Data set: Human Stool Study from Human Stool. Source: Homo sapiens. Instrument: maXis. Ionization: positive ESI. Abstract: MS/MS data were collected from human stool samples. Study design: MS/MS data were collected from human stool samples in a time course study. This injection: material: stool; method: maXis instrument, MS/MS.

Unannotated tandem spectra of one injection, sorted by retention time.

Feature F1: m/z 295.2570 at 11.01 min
| m/z | rel. int. |
|---|---|
| 295.259 | 9 |
| 277.248 | 5 |
| 237.224 | 5 |
| 215.139 | 5 |
| 205.198 | 9 |
| 187.140 | 6 |
| 178.046 | 5 |
| 174.140 | 5 |
| 163.140 | 5 |
| 163.119 | 6 |
| 151.115 | 5 |
| 149.125 | 8 |
| 135.116 | 18 |
| 134.101 | 5 |
| 127.067 | 6 |
| 123.052 | 5 |
| 121.100 | 9 |
| 121.032 | 5 |
| 115.061 | 5 |
| 113.058 | 100 |
| 109.100 | 12 |
| 107.081 | 9 |
| 106.070 | 5 |
| 97.105 | 5 |
| 95.085 | 16 |
| 95.048 | 43 |
| 94.019 | 5 |
| 93.069 | 11 |

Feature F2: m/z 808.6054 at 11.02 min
| m/z | rel. int. |
|---|---|
| 512.370 | 2 |
| 511.350 | 2 |
| 510.363 | 3 |
| 473.347 | 1 |
| 472.336 | 5 |
| 471.333 | 14 |
| 470.328 | 2 |
| 469.334 | 2 |
| 468.339 | 1 |
| 397.194 | 2 |
| 371.348 | 2 |
| 370.348 | 16 |
| 369.343 | 49 |
| 287.263 | 2 |
| 243.205 | 2 |
| 229.190 | 2 |
| 219.206 | 3 |
| 203.175 | 2 |
| 189.161 | 1 |
| 175.145 | 2 |
| 161.130 | 5 |
| 147.116 | 5 |
| 143.027 | 6 |
| 142.024 | 100 |
| 135.112 | 5 |
| 123.115 | 2 |
| 111.115 | 3 |
| 109.101 | 2 |

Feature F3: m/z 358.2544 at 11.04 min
| m/z | rel. int. |
|---|---|
| 356.275 | 24 |
| 335.220 | 26 |
| 321.271 | 34 |
| 261.242 | 14 |
| 231.206 | 19 |
| 215.173 | 18 |
| 207.128 | 17 |
| 198.121 | 100 |
| 189.117 | 60 |
| 173.125 | 42 |
| 168.113 | 32 |
| 163.143 | 14 |
| 161.128 | 17 |
| 159.107 | 39 |
| 149.131 | 22 |
| 145.096 | 26 |
| 139.108 | 13 |
| 135.116 | 39 |
| 133.099 | 32 |
| 131.084 | 19 |
| 123.114 | 22 |
| 122.111 | 22 |
| 121.098 | 13 |
| 113.056 | 30 |
| 109.099 | 30 |
| 98.974 | 75 |
| 95.085 | 42 |
| 91.053 | 17 |

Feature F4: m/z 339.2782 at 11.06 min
| m/z | rel. int. |
|---|---|
| 339.275 | 45 |
| 321.264 | 21 |
| 285.251 | 17 |
| 203.173 | 19 |
| 203.029 | 100 |
| 175.146 | 22 |
| 173.127 | 34 |
| 165.157 | 17 |
| 163.145 | 17 |
| 161.127 | 31 |
| 159.112 | 31 |
| 147.113 | 38 |
| 147.039 | 23 |
| 145.100 | 20 |
| 136.118 | 17 |
| 135.113 | 57 |
| 133.097 | 32 |
| 133.062 | 19 |
| 131.082 | 20 |
| 123.115 | 23 |
| 121.098 | 45 |
| 119.083 | 50 |
| 109.098 | 61 |
| 105.068 | 33 |
| 97.098 | 16 |
| 95.084 | 23 |
| 93.069 | 48 |
| 91.053 | 23 |

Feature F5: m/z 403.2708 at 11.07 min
| m/z | rel. int. |
|---|---|
| 403.273 | 19 |
| 387.281 | 4 |
| 387.199 | 5 |
| 386.273 | 3 |
| 374.185 | 3 |
| 373.182 | 7 |
| 358.272 | 4 |
| 229.136 | 4 |
| 228.137 | 6 |
| 202.120 | 3 |
| 192.107 | 4 |
| 191.102 | 22 |
| 189.117 | 4 |
| 188.102 | 11 |
| 187.099 | 3 |
| 176.076 | 3 |
| 175.108 | 3 |
| 174.090 | 7 |
| 173.089 | 3 |
| 152.075 | 15 |
| 151.072 | 100 |
| 150.104 | 4 |
| 149.093 | 3 |
| 148.072 | 4 |
| 133.064 | 3 |
| 129.016 | 5 |
| 123.078 | 9 |
| 105.070 | 3 |

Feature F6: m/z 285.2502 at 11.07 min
| m/z | rel. int. |
|---|---|
| 283.203 | 40 |
| 269.262 | 29 |
| 254.129 | 30 |
| 245.131 | 35 |
| 225.157 | 30 |
| 215.146 | 30 |
| 201.157 | 34 |
| 195.083 | 29 |
| 192.104 | 34 |
| 191.152 | 38 |
| 187.147 | 36 |
| 187.125 | 48 |
| 186.100 | 37 |
| 177.121 | 30 |
| 175.106 | 33 |
| 171.042 | 30 |
| 159.113 | 48 |
| 147.116 | 48 |
| 139.106 | 45 |
| 137.097 | 44 |
| 133.097 | 37 |
| 123.122 | 100 |
| 119.089 | 29 |
| 111.081 | 29 |
| 109.102 | 31 |
| 105.066 | 42 |
| 95.082 | 38 |
| 93.057 | 35 |

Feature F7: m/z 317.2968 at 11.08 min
| m/z | rel. int. |
|---|---|
| 281.271 | 10 |
| 263.265 | 5 |
| 262.904 | 4 |
| 235.240 | 4 |
| 193.187 | 5 |
| 179.175 | 4 |
| 175.148 | 4 |
| 151.144 | 7 |
| 137.129 | 16 |
| 131.081 | 4 |
| 123.114 | 36 |
| 121.102 | 4 |
| 117.069 | 4 |
| 113.056 | 5 |
| 111.114 | 14 |
| 111.077 | 5 |
| 110.101 | 11 |
| 109.099 | 99 |
| 107.084 | 6 |
| 105.066 | 5 |
| 97.100 | 11 |
| 96.086 | 16 |
| 95.084 | 100 |
| 93.068 | 9 |
| 91.052 | 7 |
| 85.864 | 5 |
| 45.000 | 4 |
| 44.973 | 4 |

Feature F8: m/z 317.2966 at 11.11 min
| m/z | rel. int. |
|---|---|
| 282.284 | 6 |
| 281.268 | 7 |
| 263.261 | 8 |
| 207.214 | 6 |
| 193.192 | 4 |
| 179.178 | 4 |
| 161.121 | 5 |
| 151.142 | 6 |
| 145.099 | 5 |
| 138.134 | 7 |
| 137.129 | 27 |
| 135.115 | 6 |
| 133.099 | 4 |
| 131.089 | 5 |
| 124.117 | 6 |
| 123.113 | 27 |
| 121.100 | 6 |
| 117.066 | 4 |
| 113.056 | 5 |
| 111.114 | 12 |
| 109.099 | 87 |
| 107.082 | 10 |
| 105.069 | 5 |
| 97.098 | 17 |
| 96.087 | 11 |
| 95.084 | 100 |
| 93.069 | 9 |
| 91.052 | 9 |

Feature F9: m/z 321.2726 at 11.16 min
| m/z | rel. int. |
|---|---|
| 321.270 | 92 |
| 303.260 | 15 |
| 173.128 | 14 |
| 163.144 | 16 |
| 161.129 | 32 |
| 159.111 | 30 |
| 149.129 | 31 |
| 147.113 | 43 |
| 146.101 | 15 |
| 145.097 | 45 |
| 144.089 | 16 |
| 137.130 | 17 |
| 135.113 | 41 |
| 133.098 | 76 |
| 131.083 | 50 |
| 123.113 | 20 |
| 121.099 | 58 |
| 119.084 | 54 |
| 117.068 | 29 |
| 113.058 | 68 |
| 111.080 | 16 |
| 109.099 | 77 |
| 107.084 | 57 |
| 105.069 | 80 |
| 95.084 | 100 |
| 95.048 | 29 |
| 93.068 | 49 |
| 91.054 | 43 |

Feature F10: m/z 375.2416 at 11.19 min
| m/z | rel. int. |
|---|---|
| 375.241 | 100 |
| 331.203 | 9 |
| 328.109 | 11 |
| 313.071 | 9 |
| 270.059 | 11 |
| 263.261 | 8 |
| 233.114 | 8 |
| 220.208 | 8 |
| 215.979 | 8 |
| 211.003 | 9 |
| 202.077 | 8 |
| 191.172 | 8 |
| 183.029 | 9 |
| 178.136 | 8 |
| 173.123 | 11 |
| 170.172 | 9 |
| 169.103 | 8 |
| 165.998 | 12 |
| 159.111 | 10 |
| 152.159 | 11 |
| 146.099 | 8 |
| 144.095 | 9 |
| 139.072 | 13 |
| 111.968 | 9 |
| 109.101 | 14 |
| 104.052 | 8 |
| 97.098 | 14 |
| 60.951 | 9 |

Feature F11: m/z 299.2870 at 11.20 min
| m/z | rel. int. |
|---|---|
| 263.271 | 13 |
| 221.221 | 18 |
| 207.204 | 10 |
| 199.197 | 8 |
| 169.095 | 9 |
| 163.153 | 15 |
| 151.147 | 9 |
| 149.130 | 10 |
| 145.114 | 9 |
| 145.095 | 9 |
| 141.123 | 19 |
| 137.130 | 20 |
| 134.100 | 13 |
| 133.100 | 9 |
| 123.115 | 57 |
| 121.100 | 19 |
| 119.082 | 19 |
| 110.101 | 21 |
| 109.099 | 98 |
| 109.065 | 8 |
| 107.083 | 10 |
| 105.001 | 8 |
| 99.100 | 9 |
| 97.099 | 18 |
| 96.087 | 12 |
| 95.084 | 100 |
| 93.070 | 11 |
| 91.056 | 9 |

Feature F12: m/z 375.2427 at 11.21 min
| m/z | rel. int. |
|---|---|
| 375.242 | 100 |
| 358.288 | 8 |
| 335.231 | 8 |
| 328.240 | 7 |
| 307.103 | 6 |
| 259.746 | 7 |
| 209.149 | 6 |
| 205.122 | 8 |
| 196.150 | 7 |
| 190.000 | 7 |
| 175.151 | 7 |
| 167.994 | 7 |
| 164.108 | 7 |
| 161.132 | 9 |
| 160.114 | 7 |
| 151.063 | 9 |
| 145.061 | 12 |
| 139.068 | 7 |
| 135.113 | 9 |
| 133.099 | 9 |
| 133.064 | 10 |
| 131.083 | 11 |
| 123.120 | 6 |
| 115.052 | 6 |
| 113.062 | 7 |
| 109.101 | 10 |
| 107.084 | 10 |
| 107.050 | 10 |

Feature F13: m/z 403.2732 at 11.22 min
| m/z | rel. int. |
|---|---|
| 403.273 | 55 |
| 401.336 | 4 |
| 386.272 | 8 |
| 373.180 | 5 |
| 358.277 | 4 |
| 343.249 | 4 |
| 336.189 | 4 |
| 335.190 | 4 |
| 315.195 | 4 |
| 297.204 | 6 |
| 280.294 | 4 |
| 205.118 | 8 |
| 203.176 | 5 |
| 191.104 | 17 |
| 189.105 | 5 |
| 188.104 | 4 |
| 177.086 | 8 |
| 164.079 | 8 |
| 152.077 | 19 |
| 151.146 | 4 |
| 151.072 | 100 |
| 150.063 | 6 |
| 135.083 | 5 |
| 128.107 | 6 |
| 123.078 | 4 |
| 122.072 | 8 |
| 109.100 | 6 |
| 107.083 | 5 |

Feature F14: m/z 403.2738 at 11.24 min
| m/z | rel. int. |
|---|---|
| 403.273 | 66 |
| 401.254 | 5 |
| 388.208 | 3 |
| 386.271 | 4 |
| 357.239 | 5 |
| 344.261 | 3 |
| 343.253 | 7 |
| 253.123 | 4 |
| 215.144 | 4 |
| 205.116 | 7 |
| 203.095 | 4 |
| 202.124 | 6 |
| 191.103 | 16 |
| 188.100 | 4 |
| 187.106 | 3 |
| 178.101 | 3 |
| 177.087 | 7 |
| 175.071 | 3 |
| 161.125 | 4 |
| 152.076 | 8 |
| 151.072 | 100 |
| 149.093 | 6 |
| 145.101 | 5 |
| 143.111 | 3 |
| 125.020 | 4 |
| 123.077 | 7 |
| 122.071 | 3 |
| 107.891 | 3 |

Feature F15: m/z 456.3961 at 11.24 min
| m/z | rel. int. |
|---|---|
| 456.395 | 100 |
| 438.330 | 9 |
| 411.365 | 5 |
| 401.330 | 5 |
| 397.316 | 21 |
| 297.258 | 6 |
| 296.248 | 8 |
| 231.202 | 6 |
| 229.208 | 8 |
| 203.174 | 19 |
| 191.176 | 17 |
| 189.159 | 7 |
| 177.159 | 7 |
| 165.160 | 5 |
| 163.144 | 5 |
| 163.109 | 5 |
| 161.133 | 6 |
| 150.134 | 7 |
| 147.112 | 6 |
| 144.097 | 9 |
| 140.066 | 14 |
| 138.135 | 5 |
| 131.050 | 6 |
| 128.107 | 13 |
| 119.080 | 6 |
| 115.032 | 5 |
| 109.096 | 8 |
| 95.081 | 9 |

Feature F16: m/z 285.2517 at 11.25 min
| m/z | rel. int. |
|---|---|
| 283.194 | 37 |
| 269.219 | 52 |
| 253.126 | 75 |
| 244.123 | 30 |
| 232.125 | 36 |
| 230.124 | 35 |
| 224.121 | 57 |
| 223.115 | 100 |
| 221.109 | 33 |
| 216.109 | 50 |
| 215.107 | 25 |
| 209.238 | 24 |
| 209.100 | 63 |
| 201.123 | 31 |
| 201.089 | 55 |
| 197.131 | 36 |
| 189.163 | 67 |
| 173.092 | 29 |
| 159.112 | 50 |
| 155.144 | 26 |
| 145.098 | 40 |
| 143.078 | 27 |
| 135.117 | 60 |
| 133.097 | 41 |
| 121.099 | 29 |
| 119.086 | 33 |
| 107.081 | 45 |
| 96.040 | 26 |

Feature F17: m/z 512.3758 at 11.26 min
| m/z | rel. int. |
|---|---|
| 370.347 | 7 |
| 369.344 | 21 |
| 341.301 | 4 |
| 261.252 | 3 |
| 247.236 | 5 |
| 243.205 | 5 |
| 217.191 | 4 |
| 215.174 | 5 |
| 203.177 | 4 |
| 201.159 | 5 |
| 189.159 | 5 |
| 177.159 | 4 |
| 175.147 | 9 |
| 165.161 | 3 |
| 163.145 | 5 |
| 162.135 | 4 |
| 161.129 | 19 |
| 149.129 | 10 |
| 147.113 | 16 |
| 142.024 | 100 |
| 135.115 | 12 |
| 133.100 | 4 |
| 123.116 | 4 |
| 121.099 | 4 |
| 119.083 | 4 |
| 109.100 | 7 |
| 107.084 | 4 |
| 95.086 | 7 |

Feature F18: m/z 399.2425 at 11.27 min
| m/z | rel. int. |
|---|---|
| 399.244 | 100 |
| 397.278 | 25 |
| 352.344 | 23 |
| 304.302 | 16 |
| 253.816 | 18 |
| 235.113 | 15 |
| 218.120 | 16 |
| 216.111 | 15 |
| 205.109 | 18 |
| 187.146 | 19 |
| 175.151 | 21 |
| 173.126 | 22 |
| 163.148 | 19 |
| 151.071 | 22 |
| 149.091 | 21 |
| 136.118 | 15 |
| 135.117 | 16 |
| 134.059 | 16 |
| 131.036 | 16 |
| 130.060 | 16 |
| 123.112 | 18 |
| 121.101 | 24 |
| 119.083 | 16 |
| 113.064 | 28 |
| 109.102 | 36 |
| 107.085 | 15 |
| 95.086 | 34 |
| 93.069 | 15 |

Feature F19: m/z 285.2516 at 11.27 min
| m/z | rel. int. |
|---|---|
| 253.129 | 90 |
| 243.200 | 38 |
| 232.117 | 47 |
| 224.126 | 74 |
| 223.117 | 100 |
| 217.120 | 36 |
| 216.115 | 58 |
| 209.101 | 68 |
| 208.093 | 61 |
| 207.076 | 39 |
| 202.092 | 66 |
| 201.118 | 38 |
| 200.077 | 40 |
| 199.112 | 43 |
| 187.147 | 38 |
| 177.119 | 35 |
| 175.140 | 61 |
| 171.104 | 37 |
| 166.080 | 34 |
| 161.091 | 39 |
| 159.075 | 37 |
| 149.131 | 47 |
| 145.099 | 79 |
| 135.117 | 44 |
| 131.084 | 60 |
| 119.085 | 87 |
| 109.101 | 47 |
| 105.071 | 48 |

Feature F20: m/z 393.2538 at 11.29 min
| m/z | rel. int. |
|---|---|
| 393.252 | 100 |
| 391.231 | 18 |
| 335.239 | 9 |
| 334.152 | 7 |
| 333.228 | 15 |
| 303.173 | 9 |
| 298.818 | 9 |
| 262.254 | 10 |
| 261.215 | 15 |
| 256.225 | 7 |
| 243.203 | 10 |
| 188.999 | 10 |
| 187.145 | 11 |
| 173.128 | 18 |
| 163.145 | 10 |
| 151.137 | 7 |
| 149.129 | 11 |
| 145.102 | 14 |
| 135.113 | 24 |
| 132.100 | 55 |
| 123.046 | 7 |
| 122.102 | 10 |
| 121.100 | 12 |
| 119.085 | 10 |
| 109.096 | 10 |
| 107.085 | 15 |
| 105.067 | 8 |
| 95.084 | 11 |

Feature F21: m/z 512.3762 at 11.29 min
| m/z | rel. int. |
|---|---|
| 370.346 | 8 |
| 369.344 | 16 |
| 341.299 | 3 |
| 287.270 | 2 |
| 259.236 | 3 |
| 257.220 | 4 |
| 233.221 | 3 |
| 229.190 | 2 |
| 215.176 | 4 |
| 203.174 | 3 |
| 201.161 | 3 |
| 189.160 | 3 |
| 177.162 | 3 |
| 175.145 | 4 |
| 163.143 | 3 |
| 161.129 | 10 |
| 149.129 | 6 |
| 147.114 | 12 |
| 143.025 | 3 |
| 142.024 | 100 |
| 140.065 | 2 |
| 135.115 | 4 |
| 133.099 | 2 |
| 123.115 | 3 |
| 121.100 | 2 |
| 109.100 | 6 |
| 107.084 | 3 |
| 95.084 | 2 |

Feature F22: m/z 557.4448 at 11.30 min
| m/z | rel. int. |
|---|---|
| 557.446 | 86 |
| 539.435 | 42 |
| 439.329 | 21 |
| 303.227 | 27 |
| 280.228 | 36 |
| 279.227 | 100 |
| 265.210 | 33 |
| 243.204 | 26 |
| 223.165 | 22 |
| 203.176 | 27 |
| 195.129 | 30 |
| 191.140 | 23 |
| 175.143 | 32 |
| 163.141 | 29 |
| 161.129 | 22 |
| 159.112 | 23 |
| 151.142 | 25 |
| 149.130 | 38 |
| 147.114 | 35 |
| 145.101 | 29 |
| 135.116 | 51 |
| 133.099 | 36 |
| 123.115 | 25 |
| 121.099 | 34 |
| 119.085 | 28 |
| 109.100 | 63 |
| 95.084 | 29 |
| 91.053 | 26 |

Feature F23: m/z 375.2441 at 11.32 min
| m/z | rel. int. |
|---|---|
| 375.244 | 100 |
| 356.333 | 8 |
| 351.146 | 8 |
| 321.310 | 8 |
| 308.129 | 8 |
| 302.236 | 8 |
| 293.238 | 14 |
| 213.036 | 10 |
| 203.147 | 10 |
| 180.022 | 9 |
| 177.082 | 10 |
| 171.114 | 10 |
| 153.032 | 8 |
| 149.133 | 8 |
| 149.094 | 9 |
| 147.113 | 13 |
| 139.074 | 14 |
| 138.066 | 10 |
| 135.123 | 9 |
| 135.076 | 8 |
| 134.098 | 9 |
| 131.084 | 8 |
| 131.048 | 8 |
| 125.020 | 18 |
| 123.116 | 8 |
| 121.066 | 12 |
| 113.058 | 17 |
| 109.098 | 12 |

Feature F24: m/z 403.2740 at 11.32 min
| m/z | rel. int. |
|---|---|
| 403.274 | 67 |
| 401.258 | 45 |
| 386.276 | 4 |
| 373.178 | 4 |
| 363.329 | 4 |
| 363.023 | 4 |
| 357.943 | 5 |
| 347.158 | 5 |
| 342.260 | 5 |
| 335.192 | 4 |
| 334.167 | 4 |
| 279.241 | 4 |
| 279.178 | 5 |
| 231.144 | 5 |
| 202.035 | 4 |
| 199.108 | 4 |
| 194.213 | 5 |
| 191.103 | 15 |
| 188.100 | 6 |
| 178.093 | 5 |
| 177.087 | 8 |
| 161.125 | 4 |
| 152.078 | 14 |
| 151.072 | 100 |
| 150.070 | 5 |
| 122.104 | 4 |
| 86.069 | 5 |
| 71.920 | 4 |

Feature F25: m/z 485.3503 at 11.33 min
| m/z | rel. int. |
|---|---|
| 485.350 | 100 |
| 483.405 | 31 |
| 482.402 | 45 |
| 406.194 | 9 |
| 398.285 | 6 |
| 335.190 | 8 |
| 321.311 | 11 |
| 315.226 | 7 |
| 269.160 | 7 |
| 259.168 | 9 |
| 226.226 | 7 |
| 214.120 | 7 |
| 208.093 | 45 |
| 207.126 | 9 |
| 197.121 | 10 |
| 175.088 | 8 |
| 168.112 | 7 |
| 162.092 | 11 |
| 153.109 | 7 |
| 149.130 | 11 |
| 145.083 | 12 |
| 144.102 | 18 |
| 144.081 | 8 |
| 141.064 | 7 |
| 140.066 | 12 |
| 120.074 | 6 |
| 116.836 | 8 |
| 95.090 | 8 |

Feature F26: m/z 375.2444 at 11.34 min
| m/z | rel. int. |
|---|---|
| 375.242 | 100 |
| 333.148 | 5 |
| 294.241 | 5 |
| 293.241 | 17 |
| 275.227 | 5 |
| 271.094 | 5 |
| 250.081 | 4 |
| 238.060 | 4 |
| 236.230 | 4 |
| 223.044 | 5 |
| 218.153 | 5 |
| 207.027 | 4 |
| 201.083 | 5 |
| 199.872 | 5 |
| 192.188 | 5 |
| 187.105 | 5 |
| 179.988 | 4 |
| 169.068 | 5 |
| 157.012 | 4 |
| 135.115 | 8 |
| 132.076 | 5 |
| 125.081 | 5 |
| 125.019 | 6 |
| 120.077 | 5 |
| 113.060 | 6 |
| 101.064 | 5 |
| 95.085 | 5 |
| 94.076 | 5 |

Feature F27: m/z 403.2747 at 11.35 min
| m/z | rel. int. |
|---|---|
| 403.274 | 100 |
| 401.258 | 37 |
| 385.345 | 5 |
| 383.244 | 4 |
| 345.275 | 4 |
| 299.217 | 4 |
| 289.283 | 4 |
| 252.232 | 4 |
| 240.123 | 4 |
| 209.141 | 4 |
| 192.111 | 6 |
| 191.104 | 12 |
| 177.088 | 4 |
| 175.108 | 7 |
| 169.044 | 4 |
| 165.121 | 4 |
| 163.073 | 4 |
| 157.103 | 4 |
| 153.071 | 4 |
| 152.078 | 11 |
| 151.073 | 56 |
| 144.077 | 4 |
| 138.066 | 4 |
| 137.128 | 5 |
| 121.098 | 4 |
| 107.088 | 4 |
| 106.066 | 4 |
| 105.077 | 4 |

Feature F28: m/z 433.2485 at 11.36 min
| m/z | rel. int. |
|---|---|
| 433.249 | 100 |
| 431.346 | 13 |
| 374.230 | 8 |
| 373.226 | 45 |
| 373.186 | 7 |
| 368.325 | 5 |
| 291.225 | 7 |
| 276.250 | 5 |
| 205.119 | 6 |
| 201.123 | 8 |
| 193.123 | 8 |
| 191.101 | 12 |
| 184.091 | 6 |
| 182.068 | 5 |
| 177.090 | 10 |
| 165.093 | 9 |
| 152.072 | 5 |
| 151.073 | 57 |
| 149.129 | 9 |
| 148.042 | 6 |
| 147.114 | 8 |
| 136.083 | 6 |
| 135.115 | 7 |
| 123.076 | 5 |
| 121.101 | 7 |
| 103.037 | 6 |
| 95.084 | 7 |
| 93.070 | 5 |

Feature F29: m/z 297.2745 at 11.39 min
| m/z | rel. int. |
|---|---|
| 297.273 | 63 |
| 280.269 | 22 |
| 279.262 | 100 |
| 256.256 | 9 |
| 245.222 | 4 |
| 189.161 | 4 |
| 163.145 | 5 |
| 161.133 | 5 |
| 149.129 | 5 |
| 137.131 | 7 |
| 137.093 | 4 |
| 136.117 | 7 |
| 135.115 | 14 |
| 134.099 | 4 |
| 133.101 | 9 |
| 123.116 | 17 |
| 122.102 | 4 |
| 121.100 | 6 |
| 119.083 | 4 |
| 110.104 | 4 |
| 109.101 | 21 |
| 108.088 | 4 |
| 107.085 | 24 |
| 105.069 | 7 |
| 97.065 | 4 |
| 96.090 | 5 |
| 95.085 | 28 |
| 93.069 | 13 |

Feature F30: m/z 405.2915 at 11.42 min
| m/z | rel. int. |
|---|---|
| 405.290 | 97 |
| 403.276 | 100 |
| 323.212 | 11 |
| 317.164 | 11 |
| 301.150 | 10 |
| 299.159 | 12 |
| 297.703 | 10 |
| 266.253 | 10 |
| 246.224 | 11 |
| 230.091 | 10 |
| 211.072 | 11 |
| 208.983 | 11 |
| 204.175 | 10 |
| 202.112 | 10 |
| 187.070 | 11 |
| 181.121 | 10 |
| 170.127 | 12 |
| 157.098 | 11 |
| 157.009 | 9 |
| 152.079 | 18 |
| 151.071 | 53 |
| 148.995 | 11 |
| 147.108 | 15 |
| 145.131 | 9 |
| 130.085 | 11 |
| 121.092 | 10 |
| 114.123 | 11 |
| 109.097 | 19 |

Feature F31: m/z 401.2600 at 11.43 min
| m/z | rel. int. |
|---|---|
| 401.261 | 100 |
| 399.307 | 18 |
| 399.242 | 11 |
| 251.236 | 11 |
| 215.102 | 11 |
| 214.123 | 17 |
| 214.068 | 11 |
| 208.093 | 11 |
| 205.196 | 13 |
| 203.175 | 17 |
| 177.160 | 15 |
| 177.046 | 11 |
| 174.088 | 15 |
| 161.130 | 18 |
| 160.866 | 13 |
| 151.151 | 22 |
| 149.128 | 23 |
| 149.089 | 12 |
| 147.115 | 16 |
| 145.093 | 14 |
| 144.985 | 11 |
| 135.114 | 30 |
| 121.099 | 16 |
| 119.080 | 17 |
| 115.965 | 12 |
| 107.084 | 21 |
| 105.069 | 29 |
| 95.085 | 32 |

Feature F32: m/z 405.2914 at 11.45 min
| m/z | rel. int. |
|---|---|
| 405.291 | 100 |
| 403.274 | 92 |
| 402.279 | 10 |
| 388.356 | 9 |
| 352.818 | 8 |
| 339.827 | 9 |
| 324.250 | 9 |
| 318.178 | 8 |
| 283.256 | 11 |
| 265.097 | 9 |
| 262.182 | 8 |
| 235.099 | 8 |
| 232.107 | 8 |
| 223.152 | 8 |
| 217.010 | 8 |
| 215.038 | 8 |
| 214.051 | 9 |
| 201.159 | 10 |
| 199.024 | 9 |
| 195.115 | 15 |
| 153.020 | 9 |
| 138.983 | 9 |
| 128.107 | 11 |
| 126.132 | 8 |
| 114.970 | 9 |
| 105.069 | 9 |
| 91.055 | 9 |
| 90.910 | 11 |

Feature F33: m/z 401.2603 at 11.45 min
| m/z | rel. int. |
|---|---|
| 401.258 | 100 |
| 399.354 | 6 |
| 399.296 | 13 |
| 399.246 | 7 |
| 381.306 | 7 |
| 320.322 | 6 |
| 305.289 | 8 |
| 299.792 | 6 |
| 245.220 | 6 |
| 239.179 | 6 |
| 222.236 | 6 |
| 189.093 | 7 |
| 185.058 | 6 |
| 179.176 | 8 |
| 179.107 | 6 |
| 178.134 | 6 |
| 176.150 | 14 |
| 174.092 | 9 |
| 163.147 | 8 |
| 150.111 | 6 |
| 145.107 | 8 |
| 135.116 | 9 |
| 135.040 | 6 |
| 123.115 | 6 |
| 109.101 | 13 |
| 107.083 | 14 |
| 95.087 | 8 |
| 93.071 | 10 |

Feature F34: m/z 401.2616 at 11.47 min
| m/z | rel. int. |
|---|---|
| 401.261 | 100 |
| 399.381 | 3 |
| 399.307 | 8 |
| 382.391 | 3 |
| 381.301 | 3 |
| 341.242 | 7 |
| 341.097 | 3 |
| 323.198 | 3 |
| 269.106 | 3 |
| 213.155 | 3 |
| 207.087 | 3 |
| 179.174 | 3 |
| 165.056 | 3 |
| 163.148 | 4 |
| 157.007 | 4 |
| 149.126 | 3 |
| 145.101 | 5 |
| 139.070 | 3 |
| 138.097 | 3 |
| 128.102 | 3 |
| 121.100 | 6 |
| 121.060 | 4 |
| 111.074 | 3 |
| 109.100 | 5 |
| 108.092 | 3 |
| 105.070 | 6 |
| 95.086 | 5 |
| 84.113 | 3 |

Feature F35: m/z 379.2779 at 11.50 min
| m/z | rel. int. |
|---|---|
| 379.276 | 100 |
| 362.335 | 9 |
| 285.255 | 11 |
| 205.190 | 10 |
| 175.110 | 11 |
| 173.134 | 10 |
| 163.148 | 9 |
| 161.130 | 9 |
| 159.116 | 10 |
| 157.012 | 9 |
| 147.115 | 12 |
| 145.101 | 14 |
| 137.132 | 12 |
| 135.116 | 16 |
| 133.101 | 13 |
| 131.085 | 13 |
| 121.100 | 13 |
| 119.084 | 14 |
| 118.084 | 22 |
| 113.061 | 23 |
| 109.100 | 16 |
| 107.054 | 10 |
| 105.069 | 21 |
| 98.973 | 12 |
| 95.087 | 11 |
| 95.050 | 16 |
| 93.069 | 9 |
| 91.052 | 12 |

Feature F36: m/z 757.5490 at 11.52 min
| m/z | rel. int. |
|---|---|
| 405.291 | 2 |
| 404.278 | 2 |
| 403.274 | 13 |
| 402.264 | 29 |
| 401.262 | 100 |
| 381.284 | 2 |
| 380.280 | 6 |
| 379.277 | 28 |
| 376.249 | 2 |
| 375.245 | 3 |
| 341.239 | 1 |

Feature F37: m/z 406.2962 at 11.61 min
| m/z | rel. int. |
|---|---|
| 406.295 | 100 |
| 345.273 | 18 |
| 335.173 | 12 |
| 327.121 | 12 |
| 264.132 | 16 |
| 252.122 | 19 |
| 243.114 | 12 |
| 223.069 | 13 |
| 209.074 | 16 |
| 202.995 | 16 |
| 197.045 | 15 |
| 195.040 | 11 |
| 193.032 | 12 |
| 181.013 | 14 |
| 178.988 | 20 |
| 173.139 | 11 |
| 169.035 | 13 |
| 169.015 | 30 |
| 159.017 | 13 |
| 155.003 | 14 |
| 149.135 | 17 |
| 147.111 | 15 |
| 142.999 | 15 |
| 135.115 | 15 |
| 131.088 | 12 |
| 105.100 | 11 |
| 105.068 | 15 |
| 95.051 | 15 |

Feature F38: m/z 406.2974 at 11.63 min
| m/z | rel. int. |
|---|---|
| 406.298 | 100 |
| 404.389 | 19 |
| 404.282 | 38 |
| 389.263 | 19 |
| 346.276 | 25 |
| 345.268 | 32 |
| 282.131 | 31 |
| 252.124 | 24 |
| 243.132 | 19 |
| 223.004 | 16 |
| 219.062 | 16 |
| 209.125 | 16 |
| 207.025 | 25 |
| 199.133 | 17 |
| 187.032 | 28 |
| 186.121 | 16 |
| 181.016 | 18 |
| 169.999 | 15 |
| 169.010 | 22 |
| 154.996 | 16 |
| 151.070 | 20 |
| 151.002 | 23 |
| 149.018 | 23 |
| 145.137 | 19 |
| 137.098 | 27 |
| 135.115 | 19 |
| 113.058 | 16 |
| 91.055 | 15 |

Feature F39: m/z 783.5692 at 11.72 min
| m/z | rel. int. |
|---|---|
| 406.298 | 8 |
| 405.296 | 57 |
| 403.270 | 4 |
| 402.268 | 29 |
| 401.265 | 100 |
| 400.270 | 1 |
| 125.021 | 2 |

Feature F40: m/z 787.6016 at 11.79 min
| m/z | rel. int. |
|---|---|
| 407.301 | 5 |
| 406.299 | 28 |
| 405.297 | 100 |
| 403.271 | 3 |
| 402.268 | 13 |
| 401.265 | 16 |

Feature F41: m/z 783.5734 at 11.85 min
| m/z | rel. int. |
|---|---|
| 406.300 | 6 |
| 405.297 | 53 |
| 404.281 | 2 |
| 403.277 | 9 |
| 402.269 | 29 |
| 401.266 | 100 |
| 125.021 | 3 |

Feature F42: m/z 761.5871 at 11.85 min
| m/z | rel. int. |
|---|---|
| 407.303 | 4 |
| 406.300 | 29 |
| 405.297 | 100 |
| 404.282 | 3 |
| 403.279 | 9 |
| 402.269 | 13 |
| 401.265 | 12 |
| 381.287 | 2 |
| 380.285 | 16 |
| 379.281 | 60 |
| 378.269 | 7 |
| 377.265 | 25 |

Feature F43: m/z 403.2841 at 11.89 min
| m/z | rel. int. |
|---|---|
| 403.282 | 100 |
| 401.264 | 7 |
| 400.227 | 1 |
| 386.148 | 2 |
| 382.358 | 2 |
| 344.267 | 1 |
| 343.266 | 5 |
| 338.017 | 1 |
| 299.240 | 1 |
| 249.143 | 1 |
| 246.075 | 1 |
| 233.198 | 1 |
| 199.134 | 1 |
| 195.124 | 1 |
| 193.007 | 1 |
| 191.212 | 1 |
| 189.164 | 1 |
| 175.148 | 1 |
| 164.106 | 1 |
| 161.138 | 1 |
| 157.015 | 1 |
| 149.129 | 2 |
| 133.103 | 2 |
| 125.081 | 1 |
| 122.107 | 3 |
| 113.062 | 2 |
| 109.100 | 1 |
| 107.085 | 2 |

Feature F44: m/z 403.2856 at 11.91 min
| m/z | rel. int. |
|---|---|
| 403.283 | 100 |
| 401.265 | 3 |
| 373.201 | 1 |
| 372.955 | 1 |
| 344.262 | 2 |
| 343.261 | 8 |
| 333.381 | 1 |
| 278.267 | 1 |
| 239.146 | 1 |
| 212.139 | 1 |
| 198.044 | 1 |
| 197.025 | 1 |
| 191.135 | 1 |
| 185.860 | 1 |
| 184.186 | 1 |
| 171.111 | 1 |
| 171.015 | 1 |
| 157.012 | 1 |
| 154.131 | 1 |
| 136.118 | 1 |
| 135.120 | 2 |
| 133.063 | 1 |
| 121.099 | 1 |
| 111.124 | 1 |
| 100.972 | 1 |
| 97.968 | 1 |
| 97.100 | 1 |
| 97.069 | 1 |

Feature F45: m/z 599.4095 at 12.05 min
| m/z | rel. int. |
|---|---|
| 441.219 | 24 |
| 439.219 | 48 |
| 438.230 | 28 |
| 437.220 | 50 |
| 409.260 | 33 |
| 349.203 | 31 |
| 339.108 | 32 |
| 335.189 | 27 |
| 322.284 | 32 |
| 321.280 | 100 |
| 304.270 | 23 |
| 303.268 | 48 |
| 297.069 | 31 |
| 285.260 | 34 |
| 283.051 | 56 |
| 269.032 | 34 |
| 241.036 | 24 |
| 227.021 | 22 |
| 209.049 | 24 |
| 195.070 | 24 |
| 187.147 | 30 |
| 183.034 | 34 |
| 181.054 | 30 |
| 173.134 | 24 |
| 163.146 | 23 |
| 145.103 | 28 |
| 135.118 | 24 |
| 109.103 | 33 |

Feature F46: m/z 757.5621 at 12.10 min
| m/z | rel. int. |
|---|---|
| 405.292 | 4 |
| 404.288 | 21 |
| 403.285 | 100 |
| 379.277 | 2 |
| 378.272 | 17 |
| 377.269 | 78 |
| 125.022 | 3 |

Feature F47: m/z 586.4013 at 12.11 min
| m/z | rel. int. |
|---|---|
| 437.223 | 27 |
| 411.212 | 16 |
| 396.250 | 17 |
| 395.213 | 15 |
| 321.276 | 28 |
| 311.171 | 20 |
| 309.169 | 19 |
| 303.273 | 21 |
| 296.267 | 19 |
| 295.263 | 75 |
| 278.257 | 31 |
| 277.253 | 100 |
| 237.078 | 21 |
| 223.073 | 20 |
| 211.070 | 19 |
| 209.081 | 28 |
| 201.041 | 17 |
| 201.006 | 18 |
| 193.015 | 17 |
| 187.030 | 21 |
| 185.029 | 18 |
| 183.033 | 18 |
| 181.053 | 32 |
| 173.014 | 28 |
| 161.134 | 19 |
| 121.101 | 16 |
| 113.062 | 36 |
| 105.071 | 17 |

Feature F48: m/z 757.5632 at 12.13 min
| m/z | rel. int. |
|---|---|
| 405.291 | 3 |
| 404.288 | 24 |
| 403.285 | 100 |
| 379.275 | 3 |
| 378.272 | 19 |
| 377.269 | 82 |
| 125.022 | 3 |

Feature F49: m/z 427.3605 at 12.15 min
| m/z | rel. int. |
|---|---|
| 231.141 | 5 |
| 219.139 | 10 |
| 215.182 | 5 |
| 205.124 | 17 |
| 204.112 | 5 |
| 203.108 | 8 |
| 191.108 | 13 |
| 189.165 | 5 |
| 189.092 | 7 |
| 187.111 | 5 |
| 179.108 | 5 |
| 177.165 | 5 |
| 177.093 | 14 |
| 175.150 | 5 |
| 166.095 | 15 |
| 165.093 | 100 |
| 163.147 | 5 |
| 163.114 | 12 |
| 161.133 | 6 |
| 159.118 | 6 |
| 151.077 | 5 |
| 149.097 | 14 |
| 137.097 | 8 |
| 135.118 | 5 |
| 121.104 | 5 |
| 120.083 | 19 |
| 119.086 | 8 |
| 109.103 | 6 |

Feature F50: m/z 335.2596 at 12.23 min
| m/z | rel. int. |
|---|---|
| 335.260 | 100 |
| 319.198 | 6 |
| 278.254 | 8 |
| 278.148 | 5 |
| 277.254 | 28 |
| 267.087 | 17 |
| 259.245 | 9 |
| 248.247 | 10 |
| 219.046 | 7 |
| 215.027 | 5 |
| 213.045 | 9 |
| 211.029 | 8 |
| 199.028 | 16 |
| 199.002 | 8 |
| 197.016 | 8 |
| 189.009 | 8 |
| 185.011 | 12 |
| 174.986 | 11 |
| 170.998 | 18 |
| 169.017 | 12 |
| 167.038 | 22 |
| 157.014 | 10 |
| 153.090 | 5 |
| 150.031 | 8 |
| 145.017 | 6 |
| 133.103 | 7 |
| 131.001 | 12 |
| 95.052 | 16 |

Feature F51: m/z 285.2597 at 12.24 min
| m/z | rel. int. |
|---|---|
| 285.259 | 42 |
| 283.224 | 32 |
| 283.205 | 49 |
| 269.228 | 33 |
| 248.247 | 27 |
| 217.155 | 31 |
| 205.158 | 38 |
| 203.148 | 30 |
| 194.870 | 35 |
| 185.132 | 31 |
| 175.146 | 31 |
| 173.134 | 31 |
| 163.149 | 30 |
| 159.120 | 36 |
| 147.080 | 49 |
| 145.102 | 51 |
| 145.067 | 29 |
| 135.108 | 30 |
| 135.084 | 60 |
| 133.104 | 49 |
| 131.085 | 58 |
| 130.125 | 33 |
| 121.101 | 39 |
| 119.087 | 100 |
| 117.073 | 28 |
| 107.086 | 58 |
| 107.056 | 42 |
| 105.072 | 41 |
